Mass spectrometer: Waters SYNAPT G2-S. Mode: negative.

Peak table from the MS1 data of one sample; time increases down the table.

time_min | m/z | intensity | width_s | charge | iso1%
8.18 | 1072.4261 | 3.5e2 | 3 | - | -
8.18 | 578.2127 | 2.8e2 | 3 | - | -
8.18 | 346.0560 | 2.6e2 | 6 | - | -
8.18 | 911.4499 | 6.1e2 | 3 | 2 | 115
8.18 | 588.3013 | 5.6e2 | 3 | 1 | 54
8.18 | 396.8897 | 3.6e2 | 1 | - | -
8.18 | 981.4930 | 1.9e2 | 3 | - | -
8.18 | 399.1642 | 1.4e2 | 2 | - | -
8.19 | 742.4021 | 4.4e2 | 1 | - | -
8.19 | 182.9549 | 3.7e2 | 1 | - | -
8.19 | 922.4391 | 3.3e2 | 3 | 1 | 85
8.19 | 284.9316 | 2.6e2 | 3 | - | -
8.19 | 184.9496 | 2.4e2 | 9 | - | -
8.19 | 395.2068 | 5.1e2 | 2 | - | -
8.19 | 581.2455 | 3.8e2 | 8 | - | -
8.19 | 963.3859 | 3.3e2 | 2 | - | -
8.19 | 752.8459 | 3.0e2 | 3 | - | -
8.19 | 656.3789 | 2.8e2 | 2 | - | -
8.19 | 935.3956 | 2.3e2 | 3 | - | -
8.19 | 372.9866 | 2.9e2 | 3 | - | -
8.19 | 611.1420 | 2.4e2 | 5 | - | -
8.20 | 1026.5697 | 2.2e2 | 3 | 1 | 93
8.20 | 255.0873 | 2.0e2 | 2 | - | -
8.20 | 158.9789 | 1.9e2 | 4 | - | -
8.21 | 360.1210 | 4.2e2 | 2 | - | -
8.21 | 358.8724 | 2.3e2 | 3 | - | -
8.21 | 172.9769 | 1.9e2 | 3 | - | -
8.21 | 306.9182 | 1.8e2 | 2 | - | -
8.21 | 644.2642 | 4.4e2 | 2 | - | -
8.21 | 448.1760 | 3.0e2 | 3 | - | -
8.21 | 158.0607 | 2.5e2 | 3 | - | -
8.21 | 151.9225 | 2.2e2 | 2 | - | -
8.22 | 403.0873 | 6.8e2 | 3 | - | -
8.22 | 186.9392 | 2.4e2 | 2 | - | -
8.22 | 786.1493 | 2.3e2 | 4 | - | -
8.22 | 397.8574 | 2.2e2 | 6 | - | -
8.23 | 406.1149 | 4.6e2 | 3 | - | -
8.23 | 1085.0225 | 4.4e2 | 2 | 1 | 47
8.23 | 456.1502 | 3.7e2 | 4 | - | -
8.23 | 466.8543 | 3.2e2 | 14 | - | -
8.23 | 167.9188 | 2.3e2 | 8 | - | -
8.23 | 416.1930 | 2.2e2 | 2 | - | -
8.23 | 255.0512 | 5.6e2 | 18 | - | -
8.23 | 629.7940 | 5.5e2 | 3 | 2 | 86
8.23 | 157.0115 | 5.1e2 | 2 | - | -
8.23 | 320.8855 | 3.6e2 | 2 | - | -
8.23 | 631.2916 | 2.6e2 | 3 | - | -
8.23 | 1024.4567 | 2.4e2 | 5 | - | -
8.23 | 360.1082 | 2.4e2 | 3 | - | -
8.23 | 352.9189 | 2.1e2 | 5 | - | -
8.23 | 710.8113 | 1.8e2 | 3 | - | -
8.23 | 340.1300 | 4.2e2 | 4 | - | -
8.23 | 275.0608 | 3.6e2 | 7 | - | -
8.23 | 396.1158 | 2.8e2 | 6 | - | -
8.23 | 346.0538 | 2.4e2 | 5 | - | -
8.23 | 186.8740 | 1.4e2 | 3 | - | -
8.24 | 754.4004 | 6.0e2 | 4 | 1 | 54
8.24 | 1002.4756 | 3.6e2 | 4 | - | -
8.24 | 1096.5193 | 3.3e2 | 3 | - | -
8.24 | 238.9309 | 2.8e2 | 6 | - | -
8.24 | 117.9295 | 2.6e2 | 3 | - | -
8.24 | 640.7811 | 2.2e2 | 2 | - | -
8.24 | 833.4069 | 1.9e2 | 3 | - | -
8.25 | 1074.0321 | 5.6e2 | 4 | 2 | 129
8.25 | 1085.5253 | 4.0e2 | 6 | - | -
8.25 | 279.1233 | 3.7e2 | 3 | - | -
8.25 | 456.1551 | 2.3e2 | 4 | - | -
8.25 | 134.9875 | 2.1e2 | 3 | - | -
8.25 | 960.4355 | 1.9e2 | 3 | - | -
8.25 | 1112.9804 | 1.8e2 | 3 | - | -
8.25 | 208.0158 | 1.7e2 | 2 | - | -
8.25 | 290.9480 | 1.6e2 | 3 | - | -
8.26 | 310.9294 | 7.3e2 | 2 | - | -
8.26 | 310.1263 | 6.7e2 | 1 | - | -
8.26 | 754.4119 | 5.9e2 | 4 | 1 | 55
8.26 | 506.0895 | 3.0e2 | 5 | - | -
8.26 | 89.0246 | 5.0e2 | 12 | - | -
8.26 | 296.6162 | 3.9e2 | 8 | - | -
8.26 | 228.1228 | 3.9e2 | 2 | - | -
8.26 | 599.3147 | 3.2e2 | 15 | - | -
8.26 | 132.8672 | 2.2e2 | 8 | - | -
8.26 | 814.3885 | 2.0e2 | 2 | - | -
8.27 | 786.1517 | 2.9e2 | 13 | - | -
8.27 | 739.3796 | 2.2e2 | 2 | - | -
8.27 | 696.3191 | 1.6e2 | 2 | - | -
8.28 | 240.9125 | 4.4e2 | 3 | - | -
8.28 | 948.4282 | 2.5e2 | 3 | - | -
8.28 | 93.0347 | 6.1e2 | 2 | - | -
8.28 | 1051.4891 | 4.7e2 | 1 | - | -
8.28 | 455.0936 | 1.5e2 | 6 | - | -
8.28 | 243.8792 | 3.7e2 | 16 | - | -
8.28 | 958.4070 | 2.3e2 | 1 | - | -
8.28 | 599.3185 | 2.2e2 | 5 | - | -
8.28 | 686.3337 | 2.1e2 | 5 | - | -
8.28 | 616.3306 | 1.8e2 | 2 | - | -
8.29 | 159.8933 | 2.4e2 | 6 | - | -
8.29 | 337.0369 | 2.4e2 | 7 | - | -
8.29 | 160.8918 | 2.4e2 | 9 | - | -
8.29 | 144.9590 | 2.0e2 | 6 | - | -
8.29 | 543.3121 | 3.6e2 | 2 | - | -
8.29 | 380.0798 | 3.6e2 | 8 | - | -
8.29 | 502.2665 | 3.3e2 | 6 | - | -
8.29 | 195.9128 | 3.2e2 | 9 | - | -
8.29 | 134.8655 | 3.1e2 | 21 | - | -
8.29 | 192.9291 | 3.1e2 | 8 | - | -
8.29 | 997.9568 | 2.9e2 | 5 | - | -
8.29 | 339.1350 | 2.9e2 | 2 | - | -
8.29 | 713.1629 | 2.4e2 | 8 | - | -
8.30 | 532.2260 | 7.2e2 | 4 | - | -
8.30 | 433.1598 | 6.8e2 | 4 | - | -
8.30 | 374.1345 | 5.2e2 | 5 | - | -
8.30 | 1065.4543 | 5.0e2 | 4 | - | -
8.30 | 699.8195 | 4.3e2 | 4 | 2 | 87
8.30 | 501.1424 | 3.7e2 | 5 | - | -
8.30 | 569.3267 | 3.6e2 | 4 | - | -
8.30 | 724.4145 | 2.6e2 | 9 | - | -
8.30 | 372.9871 | 1.7e2 | 4 | - | -
8.30 | 393.1909 | 3.8e2 | 3 | - | -
8.30 | 1087.4378 | 3.2e2 | 3 | - | -
8.30 | 322.9118 | 3.1e2 | 11 | - | -
8.30 | 996.9621 | 2.5e2 | 4 | - | -
8.30 | 676.3108 | 1.7e2 | 4 | - | -
8.33 | 685.3291 | 4.5e2 | 6 | - | -
8.33 | 184.8768 | 3.2e2 | 7 | - | -
8.33 | 154.9475 | 2.2e2 | 5 | - | -
8.33 | 322.9142 | 1.8e2 | 5 | - | -
8.35 | 151.9244 | 2.8e2 | 4 | - | -
8.35 | 613.3285 | 7.4e2 | 3 | - | -
8.35 | 158.0611 | 4.9e2 | 6 | - | -
8.35 | 417.2106 | 4.9e2 | 4 | - | -
8.35 | 572.2126 | 3.6e2 | 2 | - | -
8.35 | 662.1520 | 2.9e2 | 6 | - | -
8.35 | 1045.4713 | 2.5e2 | 6 | - | -
8.35 | 828.1091 | 2.1e2 | 7 | - | -
8.36 | 226.0480 | 5.6e2 | 4 | - | -
8.36 | 504.2240 | 5.6e2 | 5 | 1 | 52
8.36 | 479.1627 | 4.8e2 | 7 | - | -
8.36 | 708.8086 | 3.0e2 | 7 | - | -
8.36 | 1075.4396 | 3.0e2 | 3 | - | -
8.36 | 206.9722 | 2.8e2 | 12 | - | -
8.36 | 1043.5437 | 4.1e2 | 2 | - | -
8.36 | 406.1149 | 3.8e2 | 6 | - | -
8.36 | 426.0194 | 3.3e2 | 17 | - | -
8.36 | 316.0790 | 3.1e2 | 6 | - | -
8.36 | 833.4076 | 2.8e2 | 4 | - | -
8.36 | 303.9893 | 2.4e2 | 5 | - | -
8.36 | 319.0663 | 2.3e2 | 5 | - | -
8.37 | 1089.5165 | 3.4e2 | 3 | - | -
8.37 | 196.0242 | 2.9e2 | 5 | - | -
8.37 | 186.0557 | 2.8e2 | 8 | - | -
8.37 | 1074.0641 | 2.3e2 | 6 | - | -
8.38 | 1088.0130 | 5.3e2 | 4 | - | -
8.38 | 1004.9108 | 5.0e2 | 4 | - | -
8.38 | 1064.5175 | 4.0e2 | 4 | - | -
8.38 | 486.2532 | 3.9e2 | 3 | - | -
8.38 | 720.3988 | 3.2e2 | 3 | - | -
8.38 | 501.1462 | 3.0e2 | 2 | - | -
8.38 | 255.2322 | 2.7e2 | 2 | - | -
8.38 | 313.1257 | 2.3e2 | 2 | - | -
8.38 | 316.0834 | 1.9e2 | 5 | - | -
8.38 | 408.0272 | 1.9e2 | 5 | - | -
8.39 | 1099.5036 | 3.2e2 | 5 | 2 | 75
8.39 | 554.1837 | 2.5e2 | 3 | - | -
8.39 | 988.4928 | 2.0e2 | 2 | - | -
8.39 | 146.9613 | 6.4e2 | 3 | - | -
8.39 | 275.0592 | 4.1e2 | 2 | - | -
8.39 | 162.8930 | 3.3e2 | 9 | - | -
8.39 | 453.2106 | 2.7e2 | 3 | - | -
8.39 | 519.2592 | 1.9e2 | 3 | - | -
8.40 | 785.1499 | 6.8e2 | 10 | - | -
8.40 | 1042.5323 | 5.9e2 | 3 | - | -
8.40 | 1089.0153 | 2.9e2 | 3 | - | -
8.40 | 262.0238 | 1.8e2 | 2 | - | -
8.40 | 341.1205 | 6.8e2 | 4 | - | -
8.40 | 481.2039 | 6.4e2 | 4 | - | -
8.40 | 269.1005 | 6.1e2 | 5 | - | -
8.40 | 389.1202 | 3.0e2 | 4 | - | -
8.40 | 546.2199 | 2.6e2 | 4 | - | -
8.40 | 322.9128 | 2.5e2 | 9 | - | -
8.40 | 866.4089 | 1.7e2 | 4 | - | -
8.41 | 795.8870 | 4.0e2 | 3 | - | -
8.41 | 465.2083 | 3.9e2 | 2 | - | -
8.41 | 465.0744 | 2.8e2 | 3 | - | -
8.41 | 620.2019 | 2.4e2 | 15 | - | -
8.41 | 102.9568 | 2.2e2 | 3 | - | -
8.41 | 139.1127 | 4.4e2 | 4 | - | -
8.41 | 824.3935 | 3.3e2 | 3 | - | -
8.41 | 149.0968 | 3.1e2 | 6 | - | -
8.41 | 187.0971 | 2.2e2 | 4 | - | -
8.41 | 175.9599 | 1.8e2 | 3 | - | -
8.43 | 168.1108 | 5.5e2 | 4 | - | -
8.43 | 279.1221 | 2.8e2 | 5 | - | -
8.43 | 298.0979 | 2.5e2 | 6 | - | -
8.43 | 874.8621 | 2.3e2 | 4 | - | -
8.43 | 360.1480 | 6.4e2 | 4 | - | -
8.43 | 537.3023 | 3.3e2 | 5 | - | -
8.43 | 137.0970 | 3.2e2 | 6 | - | -
8.43 | 96.9699 | 2.0e2 | 2 | - | -
8.43 | 364.0841 | 5.8e2 | 5 | - | -
8.43 | 829.4378 | 3.2e2 | 4 | - | -
8.43 | 329.1202 | 3.0e2 | 3 | - | -
8.43 | 255.2332 | 3.0e2 | 3 | - | -
8.43 | 184.9502 | 2.7e2 | 6 | - | -
8.43 | 151.9232 | 2.2e2 | 8 | - | -
8.43 | 488.2308 | 2.1e2 | 3 | - | -
8.43 | 272.8807 | 2.1e2 | 3 | - | -
8.43 | 900.4546 | 2.0e2 | 2 | - | -
8.43 | 707.3128 | 1.8e2 | 8 | - | -
8.44 | 289.8843 | 3.6e2 | 5 | - | -
8.44 | 877.4588 | 2.0e2 | 3 | - | -
8.45 | 357.1171 | 3.9e2 | 2 | - | -
8.45 | 859.4081 | 3.2e2 | 4 | - | -
8.45 | 196.0241 | 2.7e2 | 5 | - | -
8.45 | 195.9117 | 2.6e2 | 2 | - | -
8.45 | 342.2380 | 1.8e2 | 2 | - | -
8.45 | 201.0369 | 3.5e2 | 6 | - | -
8.45 | 670.3629 | 3.0e2 | 3 | - | -
8.45 | 513.1073 | 3.0e2 | 5 | - | -
8.45 | 1148.5364 | 3.0e2 | 5 | - | -
8.45 | 134.8651 | 2.7e2 | 4 | - | -
8.45 | 346.0547 | 2.6e2 | 3 | - | -
8.45 | 319.0668 | 2.2e2 | 2 | - | -
8.45 | 535.0561 | 2.1e2 | 2 | - | -
8.45 | 154.9466 | 2.0e2 | 6 | - | -
8.46 | 275.0582 | 4.4e2 | 3 | - | -
8.46 | 1107.9910 | 2.6e2 | 4 | - | -
8.46 | 184.8760 | 2.4e2 | 2 | - | -
8.46 | 206.9723 | 2.3e2 | 1 | - | -
8.46 | 795.8927 | 5.3e2 | 5 | - | -
8.46 | 613.7311 | 4.5e2 | 2 | - | -
8.46 | 132.8675 | 2.8e2 | 10 | - | -
8.46 | 772.3158 | 2.6e2 | 2 | - | -
8.46 | 217.1071 | 2.6e2 | 2 | - | -
8.46 | 393.2093 | 2.5e2 | 2 | - | -
8.46 | 998.5625 | 4.6e2 | 2 | 1 | 72
8.46 | 1176.0863 | 4.5e2 | 3 | - | -
8.46 | 741.4083 | 4.3e2 | 4 | 2 | 81
8.46 | 840.8671 | 2.8e2 | 1 | - | -
8.46 | 938.9870 | 2.4e2 | 2 | - | -
8.47 | 239.9021 | 6.7e2 | 3 | - | -
8.47 | 1068.0176 | 4.6e2 | 2 | - | -
8.47 | 669.8637 | 3.3e2 | 3 | - | -
8.47 | 918.4419 | 2.7e2 | 5 | - | -
8.47 | 537.2313 | 2.6e2 | 2 | - | -
8.47 | 396.8890 | 1.9e2 | 2 | - | -
8.47 | 1187.0772 | 3.3e2 | 3 | 2 | 75
8.47 | 907.4562 | 2.6e2 | 6 | - | -
8.47 | 1149.5430 | 2.3e2 | 5 | - | -
8.48 | 645.8249 | 5.4e2 | 2 | - | -
8.48 | 768.8594 | 3.3e2 | 3 | - | -
8.48 | 454.2716 | 2.4e2 | 3 | - | -
8.48 | 754.3966 | 2.3e2 | 1 | - | -
8.48 | 296.6160 | 5.1e2 | 1 | - | -
8.48 | 1067.0150 | 3.1e2 | 2 | - | -
8.48 | 207.0109 | 1.7e2 | 4 | - | -
8.48 | 304.0778 | 6.4e2 | 3 | - | -
8.48 | 1175.5818 | 6.1e2 | 2 | 1 | 55
8.48 | 534.3010 | 3.1e2 | 5 | - | -
8.48 | 385.2084 | 2.6e2 | 3 | - | -
8.48 | 175.9592 | 2.1e2 | 2 | - | -
8.48 | 306.9177 | 1.9e2 | 4 | - | -
8.49 | 416.1908 | 5.5e2 | 3 | - | -
8.49 | 557.3101 | 4.5e2 | 3 | - | -
8.49 | 977.5386 | 3.1e2 | 4 | - | -
8.49 | 445.0752 | 2.8e2 | 7 | - | -
8.49 | 571.2879 | 2.7e2 | 1 | - | -
8.49 | 527.2856 | 2.7e2 | 2 | - | -
8.50 | 520.9080 | 5.2e2 | 3 | - | -
8.50 | 454.2634 | 5.0e2 | 3 | - | -
8.50 | 1130.0307 | 2.0e2 | 4 | - | -
8.51 | 1118.5346 | 3.1e2 | 3 | 2 | 159
8.51 | 268.8684 | 1.8e2 | 5 | - | -
8.51 | 526.2864 | 1.7e2 | 3 | - | -
8.52 | 305.0819 | 3.2e2 | 4 | - | -
8.52 | 264.9263 | 2.7e2 | 3 | - | -
8.52 | 785.1455 | 5.7e2 | 8 | - | -
8.52 | 1119.5409 | 3.0e2 | 2 | - | -
8.52 | 1129.5290 | 2.8e2 | 4 | - | -
8.52 | 224.9544 | 2.5e2 | 3 | - | -
8.52 | 625.1361 | 2.1e2 | 2 | - | -
8.53 | 925.9815 | 4.2e2 | 5 | 2 | 137
8.53 | 806.3272 | 2.6e2 | 3 | - | -
8.53 | 325.0577 | 2.4e2 | 4 | - | -
8.53 | 439.1279 | 4.3e2 | 5 | - | -
8.53 | 936.9774 | 3.6e2 | 3 | - | -
8.53 | 372.0669 | 2.7e2 | 6 | - | -
8.53 | 917.9281 | 2.4e2 | 4 | - | -
8.53 | 728.3566 | 2.0e2 | 4 | - | -
8.54 | 348.1056 | 4.4e2 | 5 | - | -
